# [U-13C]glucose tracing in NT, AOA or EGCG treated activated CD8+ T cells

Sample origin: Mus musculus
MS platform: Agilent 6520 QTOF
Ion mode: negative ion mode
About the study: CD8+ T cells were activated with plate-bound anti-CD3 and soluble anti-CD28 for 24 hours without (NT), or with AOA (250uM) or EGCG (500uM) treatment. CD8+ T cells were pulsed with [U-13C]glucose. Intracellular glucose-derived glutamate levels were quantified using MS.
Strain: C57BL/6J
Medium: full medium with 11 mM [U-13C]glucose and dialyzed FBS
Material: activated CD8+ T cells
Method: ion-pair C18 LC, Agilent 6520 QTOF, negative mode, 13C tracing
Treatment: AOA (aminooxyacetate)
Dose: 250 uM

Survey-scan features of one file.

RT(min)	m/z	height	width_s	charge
6.53	680.750	2.1e3	2	-
6.53	751.720	1.7e3	2	-
6.53	664.802	1.4e3	2	-
6.53	631.761	1.4e3	2	-
6.53	436.069	1.3e3	1	-
6.53	642.751	4.4e3	4	-
6.53	105.038	4.2e3	2	-
6.53	124.007	2.9e3	4	-
6.53	566.934	2.7e3	2	-
6.53	904.650	2.5e3	2	-
6.53	544.956	2.3e3	3	-
6.53	424.993	2.1e3	2	-
6.53	230.077	1.9e3	2	-
6.53	926.635	1.8e3	2	-
6.53	186.938	1.8e3	2	-
6.53	110.045	1.6e3	2	-
6.53	260.892	1.5e3	2	-
6.53	686.714	1.3e3	1	-
6.54	149.055	4.4e3	2	-
6.54	61.021	4.3e3	2	-
6.54	522.793	3.9e3	4	-
6.54	298.065	3.6e3	2	-
6.54	74.024	3.4e3	2	-
6.54	136.051	2.4e3	2	-
6.54	784.693	2.3e3	3	-
6.54	664.733	2.3e3	2	-
6.54	680.746	2.0e3	4	-
6.54	402.832	1.6e3	2	-
6.54	154.062	1.5e3	2	-
6.54	822.687	1.5e3	2	-
6.54	89.042	1.4e3	2	-
6.54	544.774	2.8e3	3	-
6.55	328.880	3.3e3	5	-
6.55	470.820	2.2e3	4	-
6.55	322.913	3.6e3	4	-
6.55	390.900	1.8e3	4	-
6.56	448.839	3.3e3	4	-
6.56	396.865	2.8e3	4	-
6.56	180.973	2.0e3	5	-
6.56	154.970	1.5e3	3	-
6.56	374.884	2.4e3	4	-
6.56	464.853	2.0e3	4	-
6.56	710.737	1.4e3	3	-
6.56	244.897	1.3e3	4	-
6.56	732.721	1.2e3	3	-
6.56	606.790	1.2e3	4	-
6.58	102.957	1.8e3	4	-
6.58	274.887	1.5e3	5	-
6.59	156.925	1.5e3	4	-
6.60	134.865	2.3e3	7	-
6.60	132.867	2.5e3	7	-
6.61	248.973	2.5e3	6	-
6.61	236.014	1.6e3	2	-
6.61	112.022	1.4e3	1	-
6.62	295.077	3.6e3	2	1
6.62	527.904	3.2e3	2	-
6.62	210.962	2.5e3	3	-
6.62	194.029	1.9e3	4	-
6.62	291.065	1.9e3	3	-
6.62	507.929	1.5e3	3	1
6.62	647.859	2.1e3	3	1
6.62	204.005	1.9e3	3	-
6.62	625.879	1.9e3	2	-
6.62	767.821	1.5e3	2	-
6.62	696.934	1.3e3	2	-
6.62	168.027	1.7e3	3	-
6.63	269.014	2.8e3	3	-
6.63	387.970	2.6e3	3	-
6.63	576.980	2.8e3	2	1
6.63	459.028	2.3e3	2	1
6.63	479.004	2.1e3	2	1
6.63	363.980	2.0e3	3	-
6.63	196.036	2.0e3	3	-
6.63	341.077	1.8e3	2	-
6.63	437.044	1.8e3	2	-
6.63	179.055	1.3e3	3	-
6.63	409.948	1.3e3	3	-
6.63	386.971	1.2e3	3	-
6.64	339.070	3.8e3	2	-
6.64	435.038	3.6e3	2	1
6.64	270.009	2.5e3	2	-
6.64	340.072	2.1e3	2	-
6.64	578.987	1.6e3	2	1
6.64	598.965	1.5e3	2	1
6.64	458.024	1.3e3	2	-
6.64	320.098	3.7e3	2	-
6.64	247.033	3.7e3	5	-
6.64	359.043	2.7e3	1	1
6.64	321.100	2.0e3	2	-
6.64	322.102	1.3e3	2	-
6.64	104.062	2.7e3	3	-
6.64	131.047	2.4e3	4	-
6.64	105.065	1.9e3	3	-
6.64	132.048	1.8e3	3	-
6.65	567.975	4.1e3	2	-
6.65	617.051	2.0e3	2	-
6.65	687.934	2.0e3	1	-
6.65	807.891	1.5e3	1	-
6.65	737.013	1.3e3	1	-
6.65	497.094	3.6e3	2	1
6.66	331.065	1.8e3	2	-
6.66	799.064	1.8e3	2	1
6.66	679.104	2.6e3	2	1
6.66	897.044	2.1e3	2	1
6.66	777.082	4.5e3	2	1
6.66	661.134	2.3e3	2	1
6.66	875.059	1.7e3	3	1
6.66	288.065	1.6e3	2	-
6.67	755.102	3.7e3	2	1
6.67	272.089	2.5e3	2	-
6.68	430.047	2.0e3	3	-
6.69	665.953	3.0e3	4	1
6.69	643.971	2.0e3	3	-
6.69	785.911	1.5e3	2	-
6.70	195.031	4.2e3	3	-
6.70	293.068	1.9e3	3	-
6.70	192.023	1.6e3	4	-
6.70	283.055	1.7e3	6	-
6.71	554.822	4.3e3	6	-
6.71	385.966	2.3e3	1	-
6.71	674.780	2.0e3	6	-
6.71	74.024	1.7e3	3	-
6.71	576.804	3.4e3	6	-
6.71	696.762	2.5e3	6	-
6.71	236.020	2.1e3	3	-
6.71	203.067	2.0e3	2	-
6.71	816.721	1.6e3	6	-
6.71	357.969	2.4e3	3	-
6.71	407.945	1.4e3	4	-
6.71	477.926	1.3e3	2	-
6.71	505.922	1.3e3	4	-
6.72	259.090	2.1e3	2	-
6.72	305.998	1.9e3	2	-
6.72	223.051	1.5e3	3	-
6.72	186.038	3.9e3	3	-
6.72	718.745	1.3e3	4	-
6.73	299.067	1.6e3	2	-
6.73	232.943	3.4e3	5	-
6.73	254.926	2.4e3	4	-
6.73	598.786	1.8e3	5	-
6.73	156.924	1.4e3	5	-
6.73	102.956	1.4e3	5	-
6.73	274.886	1.2e3	5	-
6.74	221.052	3.2e3	3	-
6.74	180.974	1.3e3	5	-
6.74	284.915	3.4e3	5	-
6.74	478.827	2.1e3	4	-
6.75	306.897	1.3e3	4	-
6.75	132.944	1.3e3	6	-
6.75	227.971	3.4e3	3	-
6.75	347.931	1.9e3	2	-
6.75	116.928	1.6e3	7	-
6.75	352.900	1.3e3	2	-
6.75	69.069	1.2e3	1	-
6.75	205.993	1.2e3	3	-
6.76	154.928	3.3e3	5	-
6.76	134.866	1.9e3	15	-
6.79	194.029	1.5e3	6	-
6.79	221.998	1.4e3	2	-
6.79	196.034	1.3e3	2	-
6.79	195.031	2.9e3	6	-
6.79	491.906	2.8e3	5	-
6.79	273.970	2.5e3	7	1
6.79	393.929	2.5e3	5	-
6.79	349.968	1.6e3	5	-
6.80	267.072	2.1e3	4	-
6.80	192.019	1.6e3	2	-
6.80	431.001	1.5e3	1	-
6.80	254.999	2.9e3	5	-
6.80	513.888	1.5e3	5	-
6.81	313.996	1.2e3	4	-
6.81	410.017	2.2e3	4	-
6.81	233.016	2.1e3	3	-
6.81	116.013	1.6e3	3	-
6.82	445.078	2.0e3	3	-
6.82	373.954	1.8e3	5	-
6.82	305.035	1.6e3	4	-
6.82	411.022	1.5e3	3	-
6.82	310.037	1.5e3	1	-
6.82	292.066	3.9e3	4	-
6.82	409.014	3.7e3	4	-
6.82	309.033	3.4e3	3	-
6.82	89.044	2.9e3	3	-
6.82	444.074	2.5e3	3	-
6.82	428.991	2.4e3	4	1
6.82	117.012	2.3e3	3	-
6.82	311.039	1.8e3	3	-
6.82	430.998	1.6e3	4	-
6.82	446.081	1.4e3	3	-
6.82	293.069	1.4e3	3	-
6.82	114.018	3.4e3	3	-
6.82	442.068	2.3e3	3	-
6.82	443.073	1.6e3	3	-
6.83	101.071	2.4e3	4	-
6.83	90.047	1.8e3	3	-
6.83	331.014	1.7e3	4	-
6.83	411.017	1.5e3	5	-
6.83	371.038	1.3e3	3	-
6.84	313.997	2.4e3	3	-
6.84	327.019	1.7e3	5	-
6.84	275.088	2.1e3	2	-
6.84	189.050	1.7e3	4	-
6.84	200.017	3.5e3	5	-
6.84	196.036	1.3e3	6	-
6.85	314.116	2.7e3	2	1
6.85	313.994	2.6e3	4	-
6.85	335.977	1.7e3	4	-
6.85	221.999	1.3e3	3	-
6.87	132.868	2.1e3	7	-
6.87	389.936	1.2e3	5	-
6.88	232.944	2.2e3	3	-
6.88	291.960	1.8e3	6	-
6.88	284.916	2.2e3	4	-
6.88	152.001	1.8e3	6	-
6.88	269.978	1.7e3	8	-
6.89	154.928	2.3e3	4	-
6.89	226.982	1.6e3	2	-
6.90	957.970	2.5e3	5	1
6.90	113.989	4.4e3	7	-
6.90	210.963	1.6e3	5	-
6.91	198.918	2.6e3	6	-
6.91	545.993	1.3e3	2	-
6.91	196.036	1.3e3	13	-
6.91	195.032	2.5e3	14	-
6.92	426.035	3.0e3	2	1
6.92	328.058	2.2e3	2	-
6.92	309.084	1.9e3	3	-
6.92	210.028	1.7e3	4	-
6.92	333.007	1.4e3	1	-
6.92	271.992	2.2e3	4	-
6.92	293.975	1.7e3	3	-
6.92	192.059	1.6e3	2	-
6.92	116.928	1.4e3	8	-
6.92	310.090	1.4e3	2	-
6.92	381.098	1.2e3	2	-
6.93	283.109	2.0e3	2	-
6.93	384.981	4.4e3	3	-
6.93	171.006	4.1e3	5	-
6.93	124.007	1.4e3	2	-
6.93	300.092	1.4e3	2	-
6.93	340.054	1.3e3	2	-
6.94	351.103	2.5e3	2	-
6.94	233.078	2.5e3	2	-
6.94	272.088	2.3e3	2	-
6.94	275.086	2.2e3	2	-
6.94	342.067	2.0e3	2	-
6.94	205.017	1.5e3	2	-
6.94	183.035	1.4e3	2	-
6.94	248.053	2.8e3	3	1
6.94	601.122	2.2e3	2	-
6.94	382.177	1.8e3	1	-
6.94	553.030	1.6e3	3	-
6.94	371.068	1.6e3	2	-
6.94	432.059	1.5e3	1	-
6.94	148.066	1.5e3	1	-
6.94	504.942	1.5e3	2	-
6.94	274.094	1.3e3	2	-
6.94	474.149	1.3e3	2	-
6.95	261.072	3.5e3	3	-
6.95	181.038	3.1e3	2	-
6.95	109.040	2.6e3	2	-
6.95	101.072	1.6e3	2	-
6.95	649.212	1.4e3	1	1
6.95	435.115	1.3e3	2	-
6.95	329.087	1.5e3	1	-
6.95	477.012	1.8e3	1	-
6.96	617.128	3.6e3	1	-
6.96	544.174	2.2e3	6	-
6.96	295.049	1.7e3	1	-
6.96	574.190	1.3e3	1	-
6.96	1017.332	1.9e3	1	-
6.97	513.146	2.6e3	8	-
6.97	454.117	1.5e3	2	-
6.98	427.149	1.7e3	2	-
7.00	479.189	2.3e3	5	-
7.02	767.206	1.3e3	6	-
7.03	411.105	2.1e3	7	-
7.04	409.104	4.2e3	8	-
7.05	171.004	1.2e3	12	-
7.06	651.206	1.7e3	2	-
7.07	114.018	3.5e3	3	-
7.07	1017.335	2.8e3	3	1
7.07	132.046	3.7e3	2	-
7.08	285.082	2.4e3	2	-
7.08	392.129	1.5e3	3	-
7.08	199.033	3.0e3	3	-
7.08	251.004	2.0e3	3	-
7.08	247.056	1.4e3	7	-
7.08	472.128	1.3e3	3	-
7.08	174.016	4.1e3	12	-
7.09	582.246	3.6e3	2	1
7.09	754.279	1.3e3	1	-
7.09	367.062	2.2e3	3	-
7.09	347.075	1.3e3	2	-
7.10	341.106	1.3e3	3	-
7.10	602.181	3.5e3	2	1
7.10	605.191	1.8e3	2	1
7.11	373.095	4.2e3	3	-
7.11	297.075	2.5e3	3	-
7.11	562.203	2.5e3	2	1
7.11	402.165	1.3e3	3	-
7.11	871.279	2.9e3	2	1
7.11	819.311	2.7e3	2	1
7.11	559.203	1.8e3	2	1
7.11	431.118	1.7e3	3	-
7.11	816.306	1.7e3	2	1
7.11	868.275	1.6e3	2	1
7.12	822.319	1.3e3	2	-
7.13	422.059	3.1e3	3	1
7.14	474.026	1.8e3	3	-
7.14	410.115	2.2e3	3	-
7.14	358.144	2.1e3	3	-
7.15	114.991	1.3e3	7	-
7.15	69.069	1.2e3	6	-
7.16	323.033	2.0e3	3	1
7.16	176.935	2.3e3	7	-
7.17	194.946	3.7e3	8	-
7.17	252.003	2.4e3	3	-
7.18	306.079	1.2e3	4	-
7.18	221.051	1.6e3	4	-
7.18	273.985	1.2e3	4	-
7.19	226.983	1.4e3	5	-
7.19	314.904	1.2e3	6	-
7.19	341.108	1.2e3	6	-
7.19	198.917	1.2e3	6	-
7.20	154.927	1.9e3	6	-
7.20	221.052	1.6e3	7	-
7.20	216.926	3.9e3	6	-
7.20	357.055	1.9e3	3	-
7.20	248.969	3.2e3	12	-
7.21	232.943	1.4e3	6	-
7.21	124.007	1.2e3	8	-
7.22	389.124	1.5e3	3	-
7.22	226.979	1.3e3	3	-
7.23	134.866	1.5e3	8	-
7.24	412.037	2.1e3	2	-
7.24	360.066	1.8e3	3	-
7.24	337.017	2.0e3	3	-
7.25	334.005	3.9e3	3	-
7.25	272.006	1.7e3	3	-
7.25	350.031	1.3e3	4	-
7.25	315.035	3.9e3	3	-
7.25	451.086	2.6e3	2	-
7.25	285.045	2.3e3	3	-
7.25	454.096	2.2e3	2	-
7.25	382.120	2.2e3	2	-
7.25	529.118	2.2e3	2	-
7.25	432.114	2.1e3	2	-
7.26	291.077	2.6e3	3	-
7.26	615.178	1.5e3	2	-
7.26	475.144	3.1e3	3	1
7.26	429.103	2.9e3	2	-
7.26	612.168	2.0e3	2	-
7.27	475.147	3.1e3	2	1
7.27	495.089	2.7e3	3	-
7.28	535.121	1.4e3	5	-
7.28	420.156	1.4e3	5	-
7.28	220.032	4.2e3	5	-
7.28	594.195	3.5e3	3	1
7.28	646.166	3.0e3	3	1
7.28	296.052	2.4e3	5	-
7.28	531.089	1.7e3	3	-
7.28	777.261	1.5e3	2	-
7.28	829.228	1.4e3	3	-
7.29	616.175	1.6e3	3	1
7.29	169.046	2.7e3	5	-
7.29	501.101	1.4e3	4	-
7.30	583.057	1.3e3	4	-
7.31	348.022	1.4e3	6	-
7.31	957.969	3.5e3	16	-
7.32	248.969	2.6e3	6	-
7.33	399.996	1.3e3	3	-
7.33	260.089	1.6e3	2	-
7.33	306.077	1.4e3	7	-
7.33	352.056	4.1e3	13	-
7.33	956.976	2.1e3	17	-
7.34	220.034	1.9e3	3	-
7.35	248.967	3.4e3	6	-
7.35	102.956	1.9e3	7	-
7.35	239.034	2.5e3	7	-
7.36	154.928	1.5e3	6	-
7.37	226.982	1.2e3	6	-
7.38	467.138	1.2e3	2	-
7.38	399.153	1.5e3	6	-
7.39	216.927	2.2e3	6	-
7.39	389.125	2.6e3	4	-
7.39	276.083	1.8e3	3	-
7.40	229.072	1.5e3	2	-
7.40	323.077	4.4e3	4	-
7.40	193.060	2.2e3	2	-
7.40	134.865	1.9e3	6	-
7.40	377.084	1.6e3	3	-
7.41	221.052	3.5e3	4	-
7.41	422.974	1.4e3	3	-
7.41	259.969	4.5e3	9	-
7.41	400.991	2.6e3	6	-
7.41	134.037	1.5e3	5	-
7.42	367.099	2.8e3	2	-
7.42	219.978	1.9e3	5	-
7.42	444.031	1.8e3	3	-
